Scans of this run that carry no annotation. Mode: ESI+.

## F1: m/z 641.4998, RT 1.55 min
**++ (5-30%)** 212.919,221.864,229.915,243.936,257.106,279.838,306.000,310.997,331.102,334.938,337.120,381.929,388.367,389.472,394.951,398.357,414.940,416.767,424.269,477.982,479.191,484.972,527.369,547.006,562.014,570.455,631.520
**+++ (30-100%)** 602.023

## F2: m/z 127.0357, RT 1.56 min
**+ (0-5%)** 82.062,86.966,108.044
**++ (5-30%)** 88.025,102.969,103.973,120.982
**+++ (30-100%)** 84.959,127.038

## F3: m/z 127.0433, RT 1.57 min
**++ (5-30%)** 80.992,84.941,85.966,93.985,102.970,108.046,112.027
**+++ (30-100%)** 84.960,109.024

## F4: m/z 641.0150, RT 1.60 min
**++ (5-30%)** 254.924,267.724,267.947,307.997,308.936,320.860,334.946,349.013,354.235,393.964,399.989,471.561,502.001,512.943,519.820,521.902,522.006,528.003,529.613,549.497,563.281,582.015,601.859,602.956,637.962
**+++ (30-100%)** 289.954,602.023,603.025

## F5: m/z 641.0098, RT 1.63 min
**++ (5-30%)** 167.945,167.965,186.956,252.936,276.819,317.996,327.997,331.955,332.927,337.100,347.794,347.968,351.969,358.926,385.932,393.455,449.005,450.923,517.979,529.499,540.990,551.776,554.802,562.011,593.201,617.627
**+++ (30-100%)** 602.018,641.003

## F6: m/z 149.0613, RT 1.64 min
**++ (5-30%)** 84.951,102.969,105.034,106.991,128.002,128.984
**+++ (30-100%)** 149.059

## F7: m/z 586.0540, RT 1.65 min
**++ (5-30%)** 206.965,212.904,217.992,224.014,226.974,243.951,268.982,285.953,286.071,313.941,316.854,331.953,343.910,366.844,391.976,411.965,413.829,413.969,420.953,432.856,460.077,466.092,473.189,475.967,541.020,561.157
**+++ (30-100%)** 558.016,586.049

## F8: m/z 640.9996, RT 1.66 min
**++ (5-30%)** 126.995,196.901,229.985,272.875,274.940,276.834,290.936,294.893,322.010,369.017,412.929,424.026,457.972,493.953,517.990,521.990,561.148,583.023,601.991,604.009,618.980,619.825,630.994,637.949,637.979,639.069
**+++ (30-100%)** 602.024,641.001

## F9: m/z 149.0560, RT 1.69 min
**+ (0-5%)** 78.997,107.060,130.978
**++ (5-30%)** 99.002,105.033,122.018,132.005
**+++ (30-100%)** 149.059

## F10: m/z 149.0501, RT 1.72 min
**+++ (30-100%)** 78.995,114.025,121.027,128.015,130.082,132.003

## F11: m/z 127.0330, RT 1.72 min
**++ (5-30%)** 81.031,84.944,107.997,116.971
**+++ (30-100%)** 84.959,102.970

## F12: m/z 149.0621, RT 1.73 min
**+ (0-5%)** 109.063,112.954,121.028,122.018,127.007,130.080,132.002
**++ (5-30%)** 84.958,105.032,138.031
**+++ (30-100%)** 149.059

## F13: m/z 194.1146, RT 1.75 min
**++ (5-30%)** 165.009,170.945,180.906
**+++ (30-100%)** 135.041

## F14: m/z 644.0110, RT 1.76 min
**+ (0-5%)** 149.950,246.916,249.052,276.985,286.998,313.935,315.975,317.981,355.939,356.985,378.920,454.930,486.776,517.994,525.134,541.314,542.004,562.008,582.020,594.874,603.031,619.954,622.036,641.511,641.991
**++ (5-30%)** 602.019,641.008
**+++ (30-100%)** 644.010

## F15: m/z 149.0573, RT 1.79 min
**+ (0-5%)** 99.043,121.029,131.091,138.995
**++ (5-30%)** 97.965,104.009,105.032,114.023,122.018,129.998,130.080
**+++ (30-100%)** 149.060

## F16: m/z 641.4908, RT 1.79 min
**++ (5-30%)** 183.932,245.930,268.057,268.917,274.935,285.944,300.928,301.080,310.963,323.872,335.205,424.908,453.989,537.999,540.019,541.017,563.011,600.487,604.004,614.880,639.449,639.969
**+++ (30-100%)** 244.099,562.008,602.022,603.030,622.027,637.970

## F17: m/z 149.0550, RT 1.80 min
**+ (0-5%)** 103.055,121.025,122.017,124.047,131.057,137.023
**++ (5-30%)** 104.050,105.032
**+++ (30-100%)** 149.058

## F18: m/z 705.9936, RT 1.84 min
**++ (5-30%)** 89.106,165.005,183.951,247.930,287.945,299.908,313.834,337.199,345.193,355.852,383.869,398.025,400.119,454.858,456.001,463.492,479.097,559.821,561.984,602.036,602.993,603.035,643.903,643.946,644.174,645.022
**+++ (30-100%)** 644.013,705.987

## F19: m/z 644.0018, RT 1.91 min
**+ (0-5%)** 204.967,208.963,247.941,250.983,271.933,281.081,287.925,345.976,375.078,384.384,431.791,448.906,448.954,500.005,509.954,518.020,542.022,556.963,562.006,572.746,602.443,622.021,637.984,641.506,642.002
**++ (5-30%)** 602.020,641.002
**+++ (30-100%)** 644.011

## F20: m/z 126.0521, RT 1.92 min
**++ (5-30%)** 108.041,109.027
**+++ (30-100%)** 84.960,102.972

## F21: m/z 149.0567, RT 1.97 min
**++ (5-30%)** 99.006
**+++ (30-100%)** 105.033,109.066,120.024,130.086,131.087,132.005

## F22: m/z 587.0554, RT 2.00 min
**++ (5-30%)** 98.021,206.968,207.956,230.908,236.093,243.949,285.953,287.951,296.340,310.013,336.952,338.977,343.980,376.987,388.940,393.968,397.004,410.000,435.965,440.280,482.152,510.801,538.096,551.094,560.007,563.575,585.041
**+++ (30-100%)** 558.016

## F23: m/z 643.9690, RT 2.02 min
**++ (5-30%)** 167.992,221.037,247.049,252.913,261.965,280.041,301.018,331.945,336.656,360.963,405.067,435.961,467.546,473.852,508.819,517.985,527.482,559.773,562.005,582.018,603.036,621.418,623.009,625.005,642.009
**+++ (30-100%)** 602.020,641.007,641.515

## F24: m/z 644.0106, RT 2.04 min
**+ (0-5%)** 83.020,186.777,186.962,260.986,268.869,328.134,332.936,360.017,452.509,456.395,499.984,513.408,538.001,540.007,562.019,578.889,582.016,632.150,635.979,637.926,639.382,641.146,641.254,641.509,642.016
**++ (5-30%)** 602.024,641.012
**+++ (30-100%)** 644.012

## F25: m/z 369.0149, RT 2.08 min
**+++ (30-100%)** 95.091,135.079,147.118,185.949,188.135,190.972,191.981,210.922,214.962,236.972,242.904,243.933,244.921,276.947,287.990,307.934,309.982,326.947,343.881,345.193,349.003,349.086,350.013,357.977,358.003,358.966,360.013,367.016

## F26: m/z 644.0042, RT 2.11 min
**+ (0-5%)** 147.948,191.979,201.044,204.972,213.973,232.928,295.007,314.951,319.859,327.017,373.971,381.866,393.967,400.942,433.072,446.869,517.994,522.874,541.995,566.118,572.154,582.021,598.967,640.954,641.486
**++ (5-30%)** 602.023,640.999
**+++ (30-100%)** 644.013

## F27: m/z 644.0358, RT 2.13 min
**++ (5-30%)** 207.950,229.922,263.015,267.928,286.924,297.319,341.010,347.100,347.420,349.001,387.257,404.796,408.829,422.397,455.979,501.001,501.040,543.000,577.508,581.996,603.014,604.046,608.987,640.939,641.518,642.001
**+++ (30-100%)** 602.022,641.008

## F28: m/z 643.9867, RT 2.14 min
**++ (5-30%)** 183.944,247.931,265.789,268.001,279.987,287.054,321.366,330.895,332.958,386.915,388.892,439.145,486.395,492.859,519.984,524.918,530.869,539.997,540.919,562.007,579.522,589.860,600.543,607.850,622.015
**+++ (30-100%)** 602.022,641.012,641.510

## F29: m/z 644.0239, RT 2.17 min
**++ (5-30%)** 212.919,242.970,244.054,247.918,254.923,272.989,288.992,324.733,353.000,373.971,402.048,455.944,475.987,501.992,521.799,534.177,538.758,579.950,582.023,597.971,599.913,603.029,613.627,622.014,640.924,641.503
**+++ (30-100%)** 602.016,641.004

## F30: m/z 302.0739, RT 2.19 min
**+++ (30-100%)** 145.059,156.973,197.011,210.005,239.183,251.968,255.224,267.021,271.002,297.926

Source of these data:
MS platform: impact
Preparation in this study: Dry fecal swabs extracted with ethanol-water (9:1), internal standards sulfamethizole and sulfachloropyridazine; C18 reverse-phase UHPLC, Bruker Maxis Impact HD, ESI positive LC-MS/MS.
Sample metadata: run type: standard; method: C18 reverse phase, ESI positive, Maxis Impact HD
Study: Malawi Legume Study
